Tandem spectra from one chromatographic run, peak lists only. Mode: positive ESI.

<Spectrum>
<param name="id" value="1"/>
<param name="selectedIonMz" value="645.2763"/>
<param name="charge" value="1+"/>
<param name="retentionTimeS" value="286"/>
<mass>107.0705 111.0443 149.0708 155.0701 173.0808 175.0501 193.0970 213.1020 217.1069 219.0762 259.1074 281.1128 323.1134 365.1701</mass>
<rel_int>20 35 74 100 44 13 51 18 73 94 37 15 22 33</rel_int>
</Spectrum>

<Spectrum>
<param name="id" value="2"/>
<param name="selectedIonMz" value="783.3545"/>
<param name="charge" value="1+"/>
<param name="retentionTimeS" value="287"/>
<mass>83.0496 111.0443 129.0546 149.0708 155.0701 173.0807 185.0807 193.0970 213.1019 217.1068 259.1074 365.1701 401.1802 617.2806</mass>
<rel_int>12 54 23 23 100 61 22 29 15 46 46 26 44 14</rel_int>
</Spectrum>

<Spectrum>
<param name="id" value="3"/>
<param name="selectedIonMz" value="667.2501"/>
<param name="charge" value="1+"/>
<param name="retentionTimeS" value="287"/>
<mass>89.0601 103.0757 111.0443 129.0546 155.0701 173.0808 217.1068 219.0761 261.1331 281.1129 389.1795 433.2058 435.1743 667.2579</mass>
<rel_int>6 15 18 6 90 41 43 40 17 6 18 14 7 100</rel_int>
</Spectrum>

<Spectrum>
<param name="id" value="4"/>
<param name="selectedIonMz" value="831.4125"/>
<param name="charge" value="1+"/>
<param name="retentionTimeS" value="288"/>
<mass>83.0861 111.0443 118.0864 149.0708 155.0701 173.0807 193.0970 217.1069 219.0762 259.1073 261.1330 365.1701 433.2062 687.3324</mass>
<rel_int>14 23 10 30 100 45 23 65 23 20 15 21 32 10</rel_int>
</Spectrum>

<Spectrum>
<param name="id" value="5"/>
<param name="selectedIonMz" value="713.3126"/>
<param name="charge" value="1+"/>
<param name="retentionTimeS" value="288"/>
<mass>83.0496 107.0705 111.0442 155.0700 156.0734 173.0807 217.1068 219.0761 220.0793 261.1328 281.1127 325.1389 433.2062 434.2095</mass>
<rel_int>6 8 23 100 9 34 47 62 8 11 11 7 24 6</rel_int>
</Spectrum>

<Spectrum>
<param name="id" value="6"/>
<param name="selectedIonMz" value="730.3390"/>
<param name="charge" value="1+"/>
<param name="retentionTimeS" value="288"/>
<mass>107.0705 111.0443 155.0701 156.0734 173.0807 217.1068 219.0761 220.0795 261.1329 281.1127 376.1328 433.2063 434.2096 713.3116</mass>
<rel_int>10 21 100 9 36 55 68 8 14 16 8 36 9 10</rel_int>
</Spectrum>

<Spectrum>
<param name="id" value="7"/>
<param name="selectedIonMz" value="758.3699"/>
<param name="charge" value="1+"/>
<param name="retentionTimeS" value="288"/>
<mass>107.0705 111.0443 155.0701 173.0808 217.1069 219.0762 261.1330 281.1128 325.1390 389.1798 433.2063 434.2101 435.1725 713.3118</mass>
<rel_int>12 20 100 38 66 74 17 22 9 9 53 11 10 20</rel_int>
</Spectrum>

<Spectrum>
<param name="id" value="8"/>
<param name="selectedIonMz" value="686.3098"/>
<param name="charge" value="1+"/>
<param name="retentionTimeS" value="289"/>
<mass>103.0757 111.0443 155.0701 156.0735 173.0808 217.1069 219.0762 261.1329 281.1130 389.1804 433.2066 435.1750 669.2859 670.2888</mass>
<rel_int>11 18 100 9 42 48 68 24 11 25 16 11 19 9</rel_int>
</Spectrum>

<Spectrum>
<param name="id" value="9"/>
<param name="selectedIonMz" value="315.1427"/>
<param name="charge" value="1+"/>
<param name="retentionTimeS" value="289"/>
<mass>83.0496 99.0444 111.0443 113.0599 127.0754 129.0547 137.0596 155.0701 156.0735 271.1173 315.1435</mass>
<rel_int>8 38 9 5 7 3 2 100 10 4 17</rel_int>
</Spectrum>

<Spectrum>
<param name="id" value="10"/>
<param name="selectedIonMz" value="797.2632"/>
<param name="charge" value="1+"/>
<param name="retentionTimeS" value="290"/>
<mass>87.0445 155.0701 163.0276 173.0807 217.1070 251.0799 252.0833 255.0534 273.0642 317.0903 361.1166 362.1200 471.1534 472.1568</mass>
<rel_int>8 21 9 6 8 86 8 5 22 7 100 18 24 6</rel_int>
</Spectrum>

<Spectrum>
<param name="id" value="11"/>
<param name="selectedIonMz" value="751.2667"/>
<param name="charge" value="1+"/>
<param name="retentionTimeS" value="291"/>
<mass>89.0611 102.0918 103.0757 114.0929 149.0729 155.0701 173.0830 193.0988 217.1105 219.0797 251.0845 273.0678 361.1165 751.2673</mass>
<rel_int>5 5 8 3 5 10 4 2 4 3 6 2 6 100</rel_int>
</Spectrum>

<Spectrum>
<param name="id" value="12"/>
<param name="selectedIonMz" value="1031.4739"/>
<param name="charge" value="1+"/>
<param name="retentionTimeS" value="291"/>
<mass>111.0443 149.0708 155.0701 156.0736 173.0807 175.0502 193.0971 213.1021 217.1068 259.1075 365.1703 384.1192 389.1811 433.2064</mass>
<rel_int>21 16 100 8 40 6 23 11 36 30 15 13 8 18</rel_int>
</Spectrum>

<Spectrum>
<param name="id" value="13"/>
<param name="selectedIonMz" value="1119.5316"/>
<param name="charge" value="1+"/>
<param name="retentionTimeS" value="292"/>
<mass>83.0497 111.0443 149.0710 155.0702 156.0736 173.0808 175.0866 193.0971 213.1020 217.1069 259.1074 261.1334 365.1704 433.2064</mass>
<rel_int>8 19 15 100 8 28 6 22 11 31 26 8 11 13</rel_int>
</Spectrum>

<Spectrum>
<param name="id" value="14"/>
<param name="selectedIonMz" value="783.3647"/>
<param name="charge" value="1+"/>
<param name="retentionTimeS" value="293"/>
<mass>83.0497 111.0443 129.0547 149.0710 155.0702 173.0808 185.0809 217.1069 229.1071 259.1076 401.1800 433.2071 617.2800 783.3564</mass>
<rel_int>11 52 19 18 100 50 25 41 10 20 15 12 29 12</rel_int>
</Spectrum>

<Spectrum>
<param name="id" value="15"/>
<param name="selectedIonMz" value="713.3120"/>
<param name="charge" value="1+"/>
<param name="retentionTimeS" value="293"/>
<mass>107.0705 111.0443 155.0701 156.0735 173.0808 217.1068 219.0762 220.0796 261.1331 281.1127 325.1386 389.1805 433.2065 434.2098</mass>
<rel_int>11 22 100 10 34 56 67 7 13 16 8 7 35 9</rel_int>
</Spectrum>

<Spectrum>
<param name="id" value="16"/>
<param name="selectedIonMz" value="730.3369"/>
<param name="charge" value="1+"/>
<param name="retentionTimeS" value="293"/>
<mass>107.0705 111.0443 155.0701 156.0736 173.0808 217.1069 219.0762 220.0795 261.1330 281.1128 376.1329 433.2065 434.2099 713.3123</mass>
<rel_int>10 20 100 9 35 55 67 9 14 18 23 41 10 13</rel_int>
</Spectrum>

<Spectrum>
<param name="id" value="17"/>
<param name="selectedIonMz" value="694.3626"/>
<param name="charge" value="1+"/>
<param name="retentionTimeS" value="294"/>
<mass>83.0496 111.0443 127.0753 155.0701 156.0735 173.0808 199.0965 217.1068 389.1813 433.2064 605.2795 649.3060 650.3092 694.3620</mass>
<rel_int>6 15 4 100 5 25 3 34 4 4 6 57 11 9</rel_int>
</Spectrum>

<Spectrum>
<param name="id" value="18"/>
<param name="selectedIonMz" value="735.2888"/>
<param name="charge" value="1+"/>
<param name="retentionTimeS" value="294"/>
<mass>83.0496 88.0762 111.0443 149.0709 155.0701 156.0736 173.0807 217.1069 251.0797 273.0638 433.2055 649.3057 650.3098 735.2919</mass>
<rel_int>7 38 13 11 100 5 26 29 10 5 5 23 8 43</rel_int>
</Spectrum>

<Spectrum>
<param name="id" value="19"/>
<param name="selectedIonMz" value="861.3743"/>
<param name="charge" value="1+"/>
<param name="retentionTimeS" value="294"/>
<mass>111.0443 149.0708 155.0701 173.0807 175.0501 175.0865 193.0970 213.1019 217.1068 219.0761 259.1074 323.1133 365.1702 433.2064</mass>
<rel_int>24 40 100 30 8 10 32 12 39 46 35 8 24 15</rel_int>
</Spectrum>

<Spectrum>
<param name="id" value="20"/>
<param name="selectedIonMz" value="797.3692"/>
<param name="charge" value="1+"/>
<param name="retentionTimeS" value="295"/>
<mass>83.0496 111.0442 149.0708 155.0701 156.0735 173.0807 175.0501 193.0970 213.1019 217.1068 231.1124 259.1073 260.1105 303.1333</mass>
<rel_int>8 23 11 100 8 23 8 19 10 22 19 57 9 16</rel_int>
</Spectrum>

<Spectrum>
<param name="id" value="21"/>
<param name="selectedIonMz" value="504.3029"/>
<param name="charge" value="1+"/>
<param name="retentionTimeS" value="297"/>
<mass>95.0163 103.0757 104.0790 115.0756 135.0472 147.0472 147.1015 159.1016 163.0605 181.0710 191.0732 207.0866 251.1126 263.1127</mass>
<rel_int>3 100 6 3 2 7 25 3 2 7 5 13 9 3</rel_int>
</Spectrum>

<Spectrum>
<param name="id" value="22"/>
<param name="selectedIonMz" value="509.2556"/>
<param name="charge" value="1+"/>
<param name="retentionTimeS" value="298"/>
<mass>103.0757 155.0702 257.1364 301.1615 509.2571</mass>
<rel_int>1 1 1 3 100</rel_int>
</Spectrum>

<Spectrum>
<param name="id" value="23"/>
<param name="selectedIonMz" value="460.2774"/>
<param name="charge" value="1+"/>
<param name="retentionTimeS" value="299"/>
<mass>103.0757 104.0790 109.0318 135.0471 147.0471 147.1015 159.1014 163.0601 167.0551 181.0708 207.0865 208.0873 251.1126 263.1126</mass>
<rel_int>100 6 4 5 6 35 3 3 3 8 17 3 6 3</rel_int>
</Spectrum>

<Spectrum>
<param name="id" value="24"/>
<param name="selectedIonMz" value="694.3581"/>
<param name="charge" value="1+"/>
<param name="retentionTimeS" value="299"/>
<mass>83.0497 101.0601 111.0443 127.0754 129.0545 155.0701 156.0735 173.0808 217.1068 218.1101 261.1328 389.1805 433.2066 649.3057</mass>
<rel_int>8 3 20 5 3 100 12 24 24 3 4 3 4 13</rel_int>
</Spectrum>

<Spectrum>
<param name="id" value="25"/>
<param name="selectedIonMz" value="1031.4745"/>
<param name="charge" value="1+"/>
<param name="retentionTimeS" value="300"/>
<mass>83.0497 111.0443 149.0709 155.0701 156.0735 173.0807 193.0971 213.1019 217.1068 231.1124 259.1074 365.1702 389.1800 433.2063</mass>
<rel_int>7 22 13 100 8 40 22 10 36 8 39 16 8 14</rel_int>
</Spectrum>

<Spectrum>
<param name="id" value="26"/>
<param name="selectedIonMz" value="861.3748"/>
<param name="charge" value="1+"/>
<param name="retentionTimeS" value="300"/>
<mass>111.0443 149.0709 155.0701 156.0735 173.0807 175.0865 193.0970 213.1019 217.1068 219.0761 259.1074 323.1133 365.1702 433.2063</mass>
<rel_int>23 37 100 9 29 10 30 11 37 44 33 9 24 13</rel_int>
</Spectrum>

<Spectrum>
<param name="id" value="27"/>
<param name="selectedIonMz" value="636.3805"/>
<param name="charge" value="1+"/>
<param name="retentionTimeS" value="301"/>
<mass>87.0445 89.0602 95.0163 103.0757 104.0790 115.0756 147.0471 147.1015 155.0701 159.1015 181.0710 191.0731 207.0866 251.1125</mass>
<rel_int>3 5 4 100 5 4 14 25 6 4 3 7 5 5</rel_int>
</Spectrum>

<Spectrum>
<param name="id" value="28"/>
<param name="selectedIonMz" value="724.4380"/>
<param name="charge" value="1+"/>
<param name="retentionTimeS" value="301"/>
<mass>89.0602 95.0163 101.0601 103.0757 104.0790 111.0443 147.0471 147.1015 155.0701 173.0807 191.0732 207.0867 217.1071 344.1302</mass>
<rel_int>7 5 6 100 5 6 12 27 26 7 6 5 7 10</rel_int>
</Spectrum>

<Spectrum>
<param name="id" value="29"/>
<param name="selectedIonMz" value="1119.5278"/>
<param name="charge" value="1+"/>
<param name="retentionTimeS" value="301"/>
<mass>83.0496 111.0442 149.0708 155.0701 156.0734 173.0807 193.0970 213.1019 217.1068 231.1126 259.1073 261.1329 365.1702 433.2063</mass>
<rel_int>7 20 12 100 8 27 18 9 29 8 29 8 11 11</rel_int>
</Spectrum>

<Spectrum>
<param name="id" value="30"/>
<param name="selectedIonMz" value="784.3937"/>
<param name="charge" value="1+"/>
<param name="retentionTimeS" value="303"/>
<mass>101.0601 111.0443 114.0915 155.0702 156.0735 158.1175 173.0808 217.1069 261.1331 389.1804 433.2067 649.3060 693.3321 694.3370</mass>
<rel_int>7 17 8 100 12 10 28 28 11 5 9 7 13 6</rel_int>
</Spectrum>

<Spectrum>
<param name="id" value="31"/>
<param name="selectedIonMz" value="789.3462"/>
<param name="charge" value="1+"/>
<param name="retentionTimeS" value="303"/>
<mass>83.0504 86.0978 89.0612 103.0769 111.0444 114.0927 129.0561 149.0727 155.0702 156.0755 173.0808 217.1069 229.1101 789.3499</mass>
<rel_int>2 2 2 2 6 2 2 2 16 2 7 4 2 100</rel_int>
</Spectrum>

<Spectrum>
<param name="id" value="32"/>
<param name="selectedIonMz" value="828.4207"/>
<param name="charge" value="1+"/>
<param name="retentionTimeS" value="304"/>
<mass>83.0497 99.0444 101.0600 111.0443 155.0701 156.0735 173.0807 217.1069 261.1329 317.1589 389.1802 433.2065 434.2093 649.3062</mass>
<rel_int>5 7 54 16 100 9 24 38 9 10 5 26 8 8</rel_int>
</Spectrum>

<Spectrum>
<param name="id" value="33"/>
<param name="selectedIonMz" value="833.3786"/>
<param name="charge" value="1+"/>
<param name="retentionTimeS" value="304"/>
<mass>83.0496 101.0600 111.0443 129.0546 147.0652 155.0701 156.0735 173.0807 175.0750 217.1068 229.1067 389.1803 433.2063 833.3763</mass>
<rel_int>10 6 45 17 4 100 8 41 5 32 12 7 9 43</rel_int>
</Spectrum>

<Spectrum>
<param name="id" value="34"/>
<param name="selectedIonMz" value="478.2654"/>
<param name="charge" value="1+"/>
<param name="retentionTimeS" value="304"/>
<mass>83.0497 83.0869 89.0612 103.0758 111.0444 129.0547 155.0701 156.0759 173.0809 217.1069 389.1827 433.2065 434.2124 478.2643</mass>
<rel_int>8 7 9 10 25 8 100 8 36 26 8 64 9 12</rel_int>
</Spectrum>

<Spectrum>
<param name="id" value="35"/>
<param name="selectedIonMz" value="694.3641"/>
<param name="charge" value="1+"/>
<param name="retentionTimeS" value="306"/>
<mass>83.0496 103.0757 111.0443 114.0916 129.0546 155.0702 156.0734 158.1176 173.0808 217.1069 401.1797 649.3062 650.3081 694.3710</mass>
<rel_int>7 9 25 8 8 100 9 10 33 31 9 26 8 7</rel_int>
</Spectrum>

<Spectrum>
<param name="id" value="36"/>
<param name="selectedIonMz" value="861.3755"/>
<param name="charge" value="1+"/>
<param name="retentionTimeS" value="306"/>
<mass>111.0442 149.0708 155.0701 156.0734 173.0807 175.0865 193.0970 217.1068 219.0761 241.0966 259.1073 303.1332 365.1701 433.2064</mass>
<rel_int>22 34 100 8 25 9 29 32 44 9 30 9 27 10</rel_int>
</Spectrum>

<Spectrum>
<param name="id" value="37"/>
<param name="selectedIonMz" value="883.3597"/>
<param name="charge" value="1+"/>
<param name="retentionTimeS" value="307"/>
<mass>83.0505 111.0445 129.0560 149.0729 155.0702 156.0758 173.0808 217.1069 261.1332 433.2053 561.2594 709.3162 735.2953 883.3572</mass>
<rel_int>1 3 1 1 15 2 5 5 1 2 1 2 2 100</rel_int>
</Spectrum>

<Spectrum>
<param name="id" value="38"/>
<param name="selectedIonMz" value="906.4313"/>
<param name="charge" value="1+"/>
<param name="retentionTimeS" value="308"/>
<mass>111.0444 149.0709 155.0701 173.0808 175.0868 193.0971 217.1069 219.0762 231.1127 259.1073 303.1336 365.1706 433.2060 861.3751</mass>
<rel_int>23 35 100 31 10 26 37 44 8 35 9 25 12 16</rel_int>
</Spectrum>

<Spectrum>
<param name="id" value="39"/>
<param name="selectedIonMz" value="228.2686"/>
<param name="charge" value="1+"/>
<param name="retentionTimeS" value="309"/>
<mass>83.0855 85.1012 109.1013 116.1436 117.1470 123.1169</mass>
<rel_int>3 2 3 100 9 2</rel_int>
</Spectrum>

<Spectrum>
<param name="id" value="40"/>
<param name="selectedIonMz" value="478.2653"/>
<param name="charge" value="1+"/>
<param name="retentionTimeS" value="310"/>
<mass>83.0496 101.0600 103.0757 111.0443 113.0600 129.0549 155.0702 156.0736 156.1383 173.0807 184.1333 217.1068 389.1804 433.2065</mass>
<rel_int>9 5 7 24 8 8 100 18 11 27 16 26 7 30</rel_int>
</Spectrum>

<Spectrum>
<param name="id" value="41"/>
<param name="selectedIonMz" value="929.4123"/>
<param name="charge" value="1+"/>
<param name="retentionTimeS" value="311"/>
<mass>83.0496 111.0443 127.0754 129.0546 155.0701 156.0735 173.0807 217.1069 219.0761 220.0794 261.1328 263.1022 281.1128 433.2064</mass>
<rel_int>7 20 5 4 100 9 28 31 42 5 6 4 4 12</rel_int>
</Spectrum>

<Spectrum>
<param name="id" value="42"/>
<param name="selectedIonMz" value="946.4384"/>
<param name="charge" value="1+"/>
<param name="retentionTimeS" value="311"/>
<mass>83.0496 111.0443 155.0701 156.0735 173.0808 217.1069 219.0761 220.0794 261.1329 263.1021 281.1128 389.1801 433.2063 649.3062</mass>
<rel_int>6 18 100 8 29 37 44 5 8 4 6 5 15 6</rel_int>
</Spectrum>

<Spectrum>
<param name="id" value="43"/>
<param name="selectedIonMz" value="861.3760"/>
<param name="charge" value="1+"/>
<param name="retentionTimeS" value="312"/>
<mass>111.0443 149.0709 155.0701 156.0735 173.0809 175.0866 193.0971 213.1020 217.1070 219.0762 259.1074 323.1133 365.1704 433.2065</mass>
<rel_int>26 41 100 9 29 10 31 9 34 44 34 9 23 13</rel_int>
</Spectrum>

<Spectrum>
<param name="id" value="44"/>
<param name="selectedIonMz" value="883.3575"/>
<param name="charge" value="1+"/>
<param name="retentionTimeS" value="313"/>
<mass>83.0496 111.0442 113.0597 129.0548 155.0702 156.0736 173.0808 217.1069 219.0762 261.1334 389.1801 433.2057 735.2953 883.3572</mass>
<rel_int>3 9 2 3 51 3 18 18 8 4 5 9 2 100</rel_int>
</Spectrum>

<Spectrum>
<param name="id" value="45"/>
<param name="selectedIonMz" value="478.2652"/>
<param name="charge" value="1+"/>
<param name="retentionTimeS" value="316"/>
<mass>83.0497 83.0859 101.0600 103.0770 111.0444 114.0914 127.0769 129.0546 149.0710 155.0702 156.0737 173.0809 217.1069 433.2057</mass>
<rel_int>10 7 32 7 26 7 35 9 7 100 11 28 28 36</rel_int>
</Spectrum>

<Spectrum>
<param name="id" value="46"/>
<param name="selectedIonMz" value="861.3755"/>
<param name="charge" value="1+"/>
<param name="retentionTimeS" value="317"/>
<mass>111.0443 149.0709 155.0702 173.0808 175.0866 193.0971 213.1020 217.1069 219.0762 259.1074 261.1332 323.1136 365.1704 433.2063</mass>
<rel_int>23 38 100 31 10 29 11 40 44 38 10 15 28 18</rel_int>
</Spectrum>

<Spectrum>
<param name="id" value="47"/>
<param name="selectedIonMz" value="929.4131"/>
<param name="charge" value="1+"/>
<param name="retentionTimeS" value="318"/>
<mass>83.0497 111.0443 129.0548 155.0701 156.0736 158.1175 173.0808 217.1069 219.0762 261.1332 281.1131 389.1790 433.2061 649.3065</mass>
<rel_int>7 18 5 100 8 5 29 36 38 6 6 5 15 6</rel_int>
</Spectrum>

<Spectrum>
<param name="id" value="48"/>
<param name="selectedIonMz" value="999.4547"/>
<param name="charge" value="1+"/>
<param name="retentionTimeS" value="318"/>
<mass>83.0505 111.0443 129.0546 149.0710 155.0701 173.0808 185.0808 193.0971 213.1020 217.1069 231.1123 259.1075 365.1701 401.1800</mass>
<rel_int>10 39 13 17 100 42 13 25 13 32 12 42 21 25</rel_int>
</Spectrum>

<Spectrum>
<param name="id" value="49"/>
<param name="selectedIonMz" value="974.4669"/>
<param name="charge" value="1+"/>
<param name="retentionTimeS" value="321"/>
<mass>83.0497 111.0443 155.0702 156.0737 173.0809 217.1070 219.0763 220.0796 261.1330 281.1131 325.1391 433.2067 435.1745 649.3066</mass>
<rel_int>6 17 100 8 30 40 46 5 8 8 6 19 6 10</rel_int>
</Spectrum>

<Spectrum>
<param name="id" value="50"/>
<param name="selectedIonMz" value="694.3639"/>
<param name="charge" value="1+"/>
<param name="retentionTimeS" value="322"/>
<mass>83.0497 89.0603 103.0757 111.0443 129.0547 155.0702 156.0737 173.0808 217.1068 389.1795 433.2059 605.2802 649.3057 694.3638</mass>
<rel_int>7 5 14 23 8 100 7 38 37 6 8 7 20 6</rel_int>
</Spectrum>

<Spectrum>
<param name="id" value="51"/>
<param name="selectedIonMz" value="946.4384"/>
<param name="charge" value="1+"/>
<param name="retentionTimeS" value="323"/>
<mass>111.0442 155.0701 156.0735 173.0807 217.1068 219.0761 220.0794 261.1328 281.1127 325.1388 389.1798 433.2062 435.1743 649.3058</mass>
<rel_int>18 100 8 30 41 49 6 10 10 6 7 22 6 9</rel_int>
</Spectrum>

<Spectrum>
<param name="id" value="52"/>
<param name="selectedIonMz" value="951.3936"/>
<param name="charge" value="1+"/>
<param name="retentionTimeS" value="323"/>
<mass>155.0703 777.3589 907.4077 908.4253 951.3932</mass>
<rel_int>1 1 2 1 100</rel_int>
</Spectrum>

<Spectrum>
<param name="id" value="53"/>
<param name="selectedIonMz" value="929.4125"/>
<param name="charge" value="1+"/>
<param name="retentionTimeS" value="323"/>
<mass>83.0496 111.0443 155.0701 156.0735 173.0807 217.1069 219.0761 220.0796 261.1328 281.1127 325.1391 389.1798 433.2063 649.3058</mass>
<rel_int>6 21 100 8 29 36 46 5 7 7 6 6 16 6</rel_int>
</Spectrum>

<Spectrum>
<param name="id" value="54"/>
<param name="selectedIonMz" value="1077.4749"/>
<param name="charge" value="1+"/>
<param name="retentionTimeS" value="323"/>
<mass>111.0443 149.0708 155.0701 156.0735 173.0807 175.0501 175.0867 193.0971 213.1020 217.1068 219.0762 259.1074 365.1702 433.2063</mass>
<rel_int>22 31 100 8 27 7 9 25 11 32 33 32 17 10</rel_int>
</Spectrum>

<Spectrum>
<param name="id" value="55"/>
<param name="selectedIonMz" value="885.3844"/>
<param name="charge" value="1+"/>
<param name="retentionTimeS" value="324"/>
<mass>83.0497 111.0443 129.0546 155.0702 156.0734 173.0808 217.1069 219.0762 220.0795 261.1328 281.1131 325.1391 389.1801 433.2066</mass>
<rel_int>7 18 5 100 8 33 32 44 5 8 5 6 10 10</rel_int>
</Spectrum>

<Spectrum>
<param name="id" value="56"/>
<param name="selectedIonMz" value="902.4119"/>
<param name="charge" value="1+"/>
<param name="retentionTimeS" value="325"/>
<mass>111.0443 129.0549 155.0702 156.0757 173.0809 193.0970 217.1070 219.0763 259.1071 261.1331 365.1706 389.1800 433.2063 605.2809</mass>
<rel_int>16 5 100 8 32 7 39 37 10 11 6 12 18 6</rel_int>
</Spectrum>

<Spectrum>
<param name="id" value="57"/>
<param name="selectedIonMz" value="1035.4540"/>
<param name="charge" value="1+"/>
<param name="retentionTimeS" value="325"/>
<mass>89.0610 111.0443 149.0730 155.0701 156.0755 158.1197 173.0805 193.0991 217.1067 219.0797 220.0807 259.1103 261.1382 1035.4486</mass>
<rel_int>4 15 9 77 11 19 24 8 23 29 7 7 9 100</rel_int>
</Spectrum>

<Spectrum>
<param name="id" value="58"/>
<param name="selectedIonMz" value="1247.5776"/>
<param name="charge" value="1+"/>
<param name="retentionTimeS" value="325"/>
<mass>111.0443 149.0710 155.0701 156.0735 173.0808 193.0970 213.1021 217.1068 231.1125 259.1075 303.1340 365.1703 389.1806 433.2069</mass>
<rel_int>22 11 100 8 39 19 9 33 9 40 8 14 10 13</rel_int>
</Spectrum>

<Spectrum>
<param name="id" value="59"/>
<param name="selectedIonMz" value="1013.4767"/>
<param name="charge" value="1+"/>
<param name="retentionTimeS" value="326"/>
<mass>83.0497 111.0443 149.0709 155.0702 156.0735 173.0808 193.0972 217.1069 231.1125 241.0969 251.0800 259.1075 303.1335 361.1169</mass>
<rel_int>9 22 10 100 8 22 15 19 14 7 7 42 13 8</rel_int>
</Spectrum>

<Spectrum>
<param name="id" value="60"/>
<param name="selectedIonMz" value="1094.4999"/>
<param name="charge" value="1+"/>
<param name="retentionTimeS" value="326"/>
<mass>111.0456 149.0709 155.0701 156.0758 173.0808 175.0891 193.0969 213.1023 217.1103 219.0765 241.0965 259.1075 365.1778 433.2058</mass>
<rel_int>25 29 100 8 30 8 26 11 30 29 8 38 17 11</rel_int>
</Spectrum>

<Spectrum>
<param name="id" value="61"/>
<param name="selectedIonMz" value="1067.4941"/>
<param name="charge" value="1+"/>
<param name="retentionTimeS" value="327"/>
<mass>83.0497 111.0443 129.0546 155.0701 156.0735 173.0807 185.0806 200.2369 217.1069 229.1068 389.1801 401.1804 433.2065 617.2800</mass>
<rel_int>10 36 13 100 8 46 8 13 31 8 7 15 11 7</rel_int>
</Spectrum>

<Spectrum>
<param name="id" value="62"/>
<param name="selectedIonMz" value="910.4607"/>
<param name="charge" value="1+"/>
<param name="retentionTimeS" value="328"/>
<mass>83.0497 111.0443 127.0755 129.0546 155.0701 156.0735 173.0808 199.0965 217.1069 261.1329 389.1801 433.2066 865.4049 866.4039</mass>
<rel_int>6 16 4 3 100 9 24 3 22 3 5 6 10 2</rel_int>
</Spectrum>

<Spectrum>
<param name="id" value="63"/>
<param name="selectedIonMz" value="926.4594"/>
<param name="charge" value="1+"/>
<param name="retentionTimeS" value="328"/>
<mass>83.0497 111.0443 127.0754 129.0547 155.0701 156.0735 173.0808 217.1069 261.1329 389.1801 433.2065 865.4054 866.4081 909.4321</mass>
<rel_int>7 15 4 4 100 10 23 21 3 4 6 6 4 4</rel_int>
</Spectrum>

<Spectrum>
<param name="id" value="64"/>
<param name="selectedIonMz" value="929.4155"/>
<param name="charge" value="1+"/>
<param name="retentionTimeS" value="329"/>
<mass>83.0497 111.0443 129.0547 155.0702 156.0736 173.0808 217.1070 218.1106 219.0763 261.1329 281.1129 389.1798 433.2069 649.3081</mass>
<rel_int>7 20 5 100 15 29 32 6 34 8 6 6 16 6</rel_int>
</Spectrum>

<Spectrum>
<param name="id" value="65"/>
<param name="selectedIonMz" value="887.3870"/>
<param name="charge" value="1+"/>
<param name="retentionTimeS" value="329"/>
<mass>155.0704 887.3875</mass>
<rel_int>2 100</rel_int>
</Spectrum>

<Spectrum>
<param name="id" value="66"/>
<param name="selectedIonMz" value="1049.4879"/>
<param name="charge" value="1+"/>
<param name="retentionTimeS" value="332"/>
<mass>83.0497 101.0601 111.0443 127.0755 129.0547 155.0702 156.0737 173.0808 175.0756 217.1070 229.1070 389.1803 433.2062 1049.4755</mass>
<rel_int>10 5 37 5 12 100 8 34 4 27 10 6 7 4</rel_int>
</Spectrum>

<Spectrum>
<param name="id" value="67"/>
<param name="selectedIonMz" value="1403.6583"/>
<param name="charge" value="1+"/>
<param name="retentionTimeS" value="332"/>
<mass>83.0497 111.0443 127.0754 129.0547 155.0701 156.0735 173.0807 199.0963 217.1069 261.1330 389.1801 433.2064 477.2326 649.3055</mass>
<rel_int>7 15 5 5 100 7 24 3 25 9 4 11 3 6</rel_int>
</Spectrum>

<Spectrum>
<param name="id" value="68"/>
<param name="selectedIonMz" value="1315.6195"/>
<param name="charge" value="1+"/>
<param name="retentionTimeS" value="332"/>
<mass>83.0497 111.0443 155.0701 156.0735 173.0807 217.1068 251.0798 261.1329 273.0641 389.1802 430.1669 433.2063 452.1799 452.6814</mass>
<rel_int>7 15 100 7 28 23 7 5 5 7 6 11 88 26</rel_int>
</Spectrum>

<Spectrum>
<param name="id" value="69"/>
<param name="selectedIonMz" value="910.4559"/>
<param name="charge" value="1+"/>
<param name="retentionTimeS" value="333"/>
<mass>83.0497 111.0443 127.0755 129.0547 155.0702 156.0736 173.0808 199.0964 217.1069 218.1102 261.1330 389.1804 433.2065 865.4045</mass>
<rel_int>7 16 5 4 100 11 24 3 22 3 4 5 6 9</rel_int>
</Spectrum>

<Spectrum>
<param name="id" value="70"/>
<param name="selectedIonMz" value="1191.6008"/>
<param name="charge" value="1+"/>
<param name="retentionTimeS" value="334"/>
<mass>83.0497 111.0443 123.0806 149.0710 155.0702 156.0736 173.0808 217.1069 271.1437 327.2066 389.1799 433.2067 865.4053 866.4080</mass>
<rel_int>6 13 24 12 100 8 22 24 13 7 5 7 16 7</rel_int>
</Spectrum>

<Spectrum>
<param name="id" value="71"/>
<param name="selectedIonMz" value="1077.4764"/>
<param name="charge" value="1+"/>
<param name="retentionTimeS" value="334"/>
<mass>111.0443 149.0709 155.0701 156.0735 173.0808 175.0867 193.0971 217.1069 219.0762 231.1125 241.0967 259.1074 303.1335 365.1702</mass>
<rel_int>23 30 100 8 24 8 24 27 34 8 8 29 8 18</rel_int>
</Spectrum>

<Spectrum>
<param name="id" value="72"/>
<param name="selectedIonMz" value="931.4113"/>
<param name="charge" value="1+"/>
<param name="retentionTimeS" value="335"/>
<mass>83.0505 103.0769 111.0443 129.0555 155.0702 156.0737 158.1187 173.0812 217.1071 219.0762 220.0828 270.3150 433.2150 931.4137</mass>
<rel_int>3 5 10 3 34 9 3 11 11 8 3 6 3 100</rel_int>
</Spectrum>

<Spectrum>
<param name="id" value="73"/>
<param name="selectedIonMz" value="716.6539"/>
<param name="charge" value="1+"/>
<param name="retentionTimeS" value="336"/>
<mass>83.0498 89.0603 103.0757 111.0444 114.0917 129.0546 147.1016 149.0711 155.0702 156.0759 158.1198 173.0809 217.1071 268.9781</mass>
<rel_int>11 12 55 30 10 13 14 18 100 11 10 39 36 11</rel_int>
</Spectrum>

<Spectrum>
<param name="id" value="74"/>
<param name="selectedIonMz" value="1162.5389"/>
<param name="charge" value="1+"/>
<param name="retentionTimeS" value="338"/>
<mass>83.0496 111.0443 127.0754 129.0546 155.0701 156.0735 173.0807 217.1068 219.0761 220.0795 261.1328 389.1799 433.2064 649.3056</mass>
<rel_int>7 18 4 5 100 8 26 32 37 4 6 5 11 5</rel_int>
</Spectrum>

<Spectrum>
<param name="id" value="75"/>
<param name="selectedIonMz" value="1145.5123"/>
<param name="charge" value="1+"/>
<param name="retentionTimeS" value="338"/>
<mass>83.0496 111.0442 127.0753 129.0546 155.0701 156.0735 173.0807 217.1068 219.0761 261.1328 263.1024 389.1800 433.2061 649.3055</mass>
<rel_int>7 18 4 5 100 8 25 28 35 6 4 5 10 4</rel_int>
</Spectrum>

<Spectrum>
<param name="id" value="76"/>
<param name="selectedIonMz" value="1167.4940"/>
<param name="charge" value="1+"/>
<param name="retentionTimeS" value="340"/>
<mass>111.0454 114.0927 155.0723 156.0745 157.0766 158.1195 173.0825 217.1095 219.0780 440.2674 795.4253 970.4725 1025.2296 1167.4923</mass>
<rel_int>6 2 18 2 2 6 5 3 2 1 2 2 1 100</rel_int>
</Spectrum>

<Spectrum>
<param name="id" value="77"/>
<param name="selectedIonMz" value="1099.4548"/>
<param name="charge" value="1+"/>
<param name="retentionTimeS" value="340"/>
<mass>83.0501 111.0446 113.0606 129.0561 155.0702 156.0755 173.0811 217.1105 219.0768 261.1354 389.1873 433.2120 649.3050 1099.4558</mass>
<rel_int>2 11 2 2 43 3 12 10 17 2 5 5 2 100</rel_int>
</Spectrum>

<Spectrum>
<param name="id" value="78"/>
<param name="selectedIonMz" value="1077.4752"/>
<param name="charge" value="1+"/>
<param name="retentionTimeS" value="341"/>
<mass>111.0443 149.0709 155.0702 173.0809 175.0503 193.0972 213.1020 217.1069 219.0763 231.1127 259.1075 323.1135 365.1704 433.2063</mass>
<rel_int>24 33 100 28 8 24 9 32 34 9 35 9 18 10</rel_int>
</Spectrum>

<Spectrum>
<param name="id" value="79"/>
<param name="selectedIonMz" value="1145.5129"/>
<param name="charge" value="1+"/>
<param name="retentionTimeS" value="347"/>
<mass>83.0497 111.0443 127.0754 155.0701 156.0735 173.0808 217.1069 219.0762 220.0795 261.1328 281.1127 325.1391 389.1801 433.2065</mass>
<rel_int>7 19 5 100 8 26 29 38 4 7 5 5 4 11</rel_int>
</Spectrum>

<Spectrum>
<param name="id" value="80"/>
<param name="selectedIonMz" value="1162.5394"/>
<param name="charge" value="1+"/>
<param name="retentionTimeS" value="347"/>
<mass>83.0496 111.0443 155.0701 156.0734 173.0807 217.1069 219.0761 261.1328 281.1127 325.1388 389.1801 433.2064 435.1745 649.3057</mass>
<rel_int>7 18 100 8 27 32 40 7 5 5 5 12 4 5</rel_int>
</Spectrum>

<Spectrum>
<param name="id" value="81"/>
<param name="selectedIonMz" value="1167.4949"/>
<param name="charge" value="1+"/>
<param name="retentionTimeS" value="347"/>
<mass>111.0453 155.0701 156.0736 157.0771 173.0831 217.1071 219.0800 220.0829 434.2150 473.2033 759.3499 1123.5061 1124.5291 1167.4930</mass>
<rel_int>1 8 3 1 2 2 2 1 1 1 1 2 2 100</rel_int>
</Spectrum>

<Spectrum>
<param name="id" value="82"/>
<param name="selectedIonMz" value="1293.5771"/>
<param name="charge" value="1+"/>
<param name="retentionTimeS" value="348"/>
<mass>83.0497 111.0443 149.0709 155.0702 156.0736 173.0808 175.0502 175.0869 193.0972 213.1022 217.1069 219.0763 259.1074 365.1705</mass>
<rel_int>8 24 25 100 8 26 7 8 22 10 29 30 28 14</rel_int>
</Spectrum>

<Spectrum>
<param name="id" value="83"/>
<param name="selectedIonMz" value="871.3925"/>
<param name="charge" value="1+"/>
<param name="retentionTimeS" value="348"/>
<mass>83.0496 103.0758 111.0443 149.0710 155.0701 156.0737 173.0807 193.0974 217.1069 219.0763 261.1326 389.1807 433.2066 871.3923</mass>
<rel_int>4 5 12 10 52 4 17 4 19 6 4 3 6 100</rel_int>
</Spectrum>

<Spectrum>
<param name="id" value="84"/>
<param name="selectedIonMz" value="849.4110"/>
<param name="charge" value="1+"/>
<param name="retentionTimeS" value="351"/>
<mass>83.0497 101.0601 111.0443 127.0755 129.0547 155.0702 156.0735 173.0808 217.1069 227.1278 261.1328 389.1801 433.2062 849.4134</mass>
<rel_int>8 4 24 4 9 100 8 44 30 4 4 9 6 4</rel_int>
</Spectrum>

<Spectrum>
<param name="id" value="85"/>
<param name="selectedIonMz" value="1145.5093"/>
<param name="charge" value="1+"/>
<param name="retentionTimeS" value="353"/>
<mass>83.0497 111.0443 127.0755 129.0547 155.0702 156.0736 173.0808 217.1069 219.0763 261.1328 325.1391 389.1803 433.2065 649.3049</mass>
<rel_int>8 18 5 5 100 11 26 29 33 6 4 5 12 5</rel_int>
</Spectrum>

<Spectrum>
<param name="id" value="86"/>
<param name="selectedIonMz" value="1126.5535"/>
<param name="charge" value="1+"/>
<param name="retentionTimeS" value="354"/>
<mass>83.0497 111.0443 127.0755 129.0547 155.0702 156.0736 173.0808 199.0965 217.1069 218.1102 261.1330 389.1803 433.2066 1081.5048</mass>
<rel_int>7 16 5 4 100 9 22 3 20 2 3 4 5 3</rel_int>
</Spectrum>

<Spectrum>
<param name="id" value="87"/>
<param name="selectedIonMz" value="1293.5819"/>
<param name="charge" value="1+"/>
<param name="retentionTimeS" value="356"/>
<mass>83.0497 111.0443 149.0709 155.0702 156.0736 173.0809 193.0972 217.1070 219.0763 231.1125 241.0969 259.1075 365.1703 433.2060</mass>
<rel_int>7 23 27 100 7 24 22 29 28 8 7 30 15 9</rel_int>
</Spectrum>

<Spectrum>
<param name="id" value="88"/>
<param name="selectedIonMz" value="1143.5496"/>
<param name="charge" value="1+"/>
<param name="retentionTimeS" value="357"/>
<mass>83.0497 111.0443 127.0755 129.0546 155.0702 156.0736 173.0809 199.0964 217.1070 218.1104 261.1331 389.1802 433.2068 649.3076</mass>
<rel_int>8 16 4 5 100 11 26 3 24 3 5 4 7 3</rel_int>
</Spectrum>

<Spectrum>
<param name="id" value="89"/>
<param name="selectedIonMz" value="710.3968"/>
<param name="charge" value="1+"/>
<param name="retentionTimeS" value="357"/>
<mass>89.0602 103.0757 104.0790 133.0859 147.0472 147.1015 155.0702 169.0346 173.0809 183.0503 195.0503 217.1069 221.0658 225.0426</mass>
<rel_int>10 100 5 5 7 25 24 9 7 5 31 8 10 12</rel_int>
</Spectrum>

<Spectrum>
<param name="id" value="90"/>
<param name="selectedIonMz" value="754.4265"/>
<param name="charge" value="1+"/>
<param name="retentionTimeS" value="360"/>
<mass>89.0602 103.0757 111.0443 147.0471 147.1015 149.0709 155.0702 173.0808 195.0504 217.1069 225.0426 237.0790 261.1329 433.2063</mass>
<rel_int>10 100 13 12 28 6 54 18 8 20 6 9 6 9</rel_int>
</Spectrum>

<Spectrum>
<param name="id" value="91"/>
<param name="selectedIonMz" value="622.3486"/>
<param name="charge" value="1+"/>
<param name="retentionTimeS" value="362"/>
<mass>89.0602 103.0757 111.0443 147.0470 147.1015 155.0701 169.0346 173.0808 183.0502 195.0502 217.1069 221.0659 225.0426 237.0792</mass>
<rel_int>8 100 9 7 26 32 7 12 8 27 12 8 8 8</rel_int>
</Spectrum>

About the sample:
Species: Homo sapiens
Mass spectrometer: Q Exactive
Preparation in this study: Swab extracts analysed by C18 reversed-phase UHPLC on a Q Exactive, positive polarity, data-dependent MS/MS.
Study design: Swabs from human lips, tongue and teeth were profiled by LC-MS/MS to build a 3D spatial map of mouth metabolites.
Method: C18 RP-UHPLC, Q Exactive, positive mode
Material: mouth swab
Study: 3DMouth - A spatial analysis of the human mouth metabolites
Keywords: Human, Swab, Mouth, Teeth
